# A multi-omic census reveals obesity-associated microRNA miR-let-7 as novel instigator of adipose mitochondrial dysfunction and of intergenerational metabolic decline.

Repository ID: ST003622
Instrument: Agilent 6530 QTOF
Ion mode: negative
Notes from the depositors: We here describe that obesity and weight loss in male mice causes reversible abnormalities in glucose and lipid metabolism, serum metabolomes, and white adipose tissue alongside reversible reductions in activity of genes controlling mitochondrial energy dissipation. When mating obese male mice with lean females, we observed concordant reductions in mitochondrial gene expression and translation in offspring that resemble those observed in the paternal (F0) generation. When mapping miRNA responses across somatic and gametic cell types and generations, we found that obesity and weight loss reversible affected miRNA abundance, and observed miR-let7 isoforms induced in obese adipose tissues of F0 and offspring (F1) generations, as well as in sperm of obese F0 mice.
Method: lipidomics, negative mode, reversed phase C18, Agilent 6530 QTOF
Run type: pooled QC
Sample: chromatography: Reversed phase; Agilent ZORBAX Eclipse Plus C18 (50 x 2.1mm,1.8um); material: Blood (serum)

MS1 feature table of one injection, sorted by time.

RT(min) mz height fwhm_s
0.79 169.126 2.8e3 3
0.79 446.208 2.0e3 6
0.79 415.309 1.9e3 6
0.79 352.218 1.1e3 4
0.79 489.279 1.9e3 5
0.79 221.018 1.9e3 6
0.79 620.304 1.7e3 5
0.79 239.068 1.4e3 4
0.79 621.308 1.2e3 4
0.79 821.490 1.2e3 4
0.80 295.229 3.2e3 4
0.80 543.357 3.0e3 5
0.80 294.185 2.1e3 4
0.80 113.992 2.1e3 7
0.80 227.204 1.5e3 4
0.80 777.469 1.4e3 4
0.80 151.006 1.4e3 4
0.80 209.008 1.3e3 5
0.80 455.299 1.2e3 3
0.81 585.331 2.9e3 14
0.81 215.036 2.7e3 5
0.81 197.967 2.6e3 14
0.81 269.218 2.3e3 3
0.81 309.185 2.3e3 4
0.81 101.007 2.0e3 5
0.81 686.322 1.7e3 4
0.81 499.330 1.7e3 5
0.81 359.009 1.4e3 5
0.81 255.018 1.4e3 4
0.81 301.010 1.2e3 2
0.81 311.174 1.1e3 2
0.81 315.257 1.1e3 2
0.81 138.024 1.1e3 4
0.81 423.158 1.1e3 4
0.82 377.159 2.5e3 2
0.82 253.037 1.8e3 5
0.82 151.003 1.8e3 6
0.82 539.002 1.6e3 5
0.82 405.198 1.3e3 4
0.83 527.321 1.8e3 5
0.83 283.038 1.5e3 5
0.83 219.009 1.4e3 5
0.84 733.442 1.8e3 4
0.84 373.021 1.2e3 3
0.84 337.211 2.9e3 6
0.85 689.416 1.6e3 6
0.85 1198.185 1.5e3 6
0.86 1186.146 2.3e3 5
0.86 1214.181 2.1e3 5
0.87 1024.042 3.0e3 5
0.87 1051.952 2.6e3 5
0.88 1092.141 2.6e3 4
0.88 988.509 1.5e3 3
0.89 1116.136 2.0e3 4
0.89 570.338 2.0e3 4
0.89 1212.195 1.3e3 6
0.89 183.142 1.8e3 4
0.89 335.150 1.7e3 2
0.89 894.038 1.5e3 3
0.90 381.235 3.1e3 4
0.90 425.261 1.8e3 5
0.91 577.334 3.3e3 7
0.91 132.872 1.1e3 3
0.92 689.179 2.9e3 6
0.92 545.017 2.2e3 16
0.92 627.020 1.6e3 5
0.92 449.006 1.3e3 7
0.92 621.004 1.1e3 5
0.93 295.231 3.1e3 14
0.93 341.117 3.0e3 11
0.93 116.976 2.9e3 16
0.93 255.015 1.4e3 8
0.93 777.490 1.3e3 4
0.93 422.143 1.3e3 4
0.93 417.040 1.2e3 6
0.93 551.033 1.2e3 5
0.93 539.325 1.1e3 4
0.93 146.985 1.1e3 2
0.93 478.989 1.1e3 5
0.94 276.996 3.3e3 9
0.94 291.012 3.1e3 10
0.94 373.017 2.3e3 4
0.94 601.352 2.0e3 13
0.94 359.004 1.7e3 8
0.94 225.151 1.1e3 5
0.94 101.006 3.1e3 17
0.94 375.185 3.1e3 15
0.94 469.032 2.7e3 16
0.94 309.178 2.7e3 9
0.94 225.063 2.7e3 4
0.94 335.039 2.4e3 9
0.94 165.046 2.0e3 5
0.94 306.030 1.8e3 19
0.94 255.020 1.7e3 5
0.94 233.032 1.5e3 7
0.94 323.195 1.4e3 3
0.94 482.156 1.1e3 5
0.95 151.004 2.8e3 5
0.95 388.259 2.7e3 6
0.95 353.217 2.0e3 10
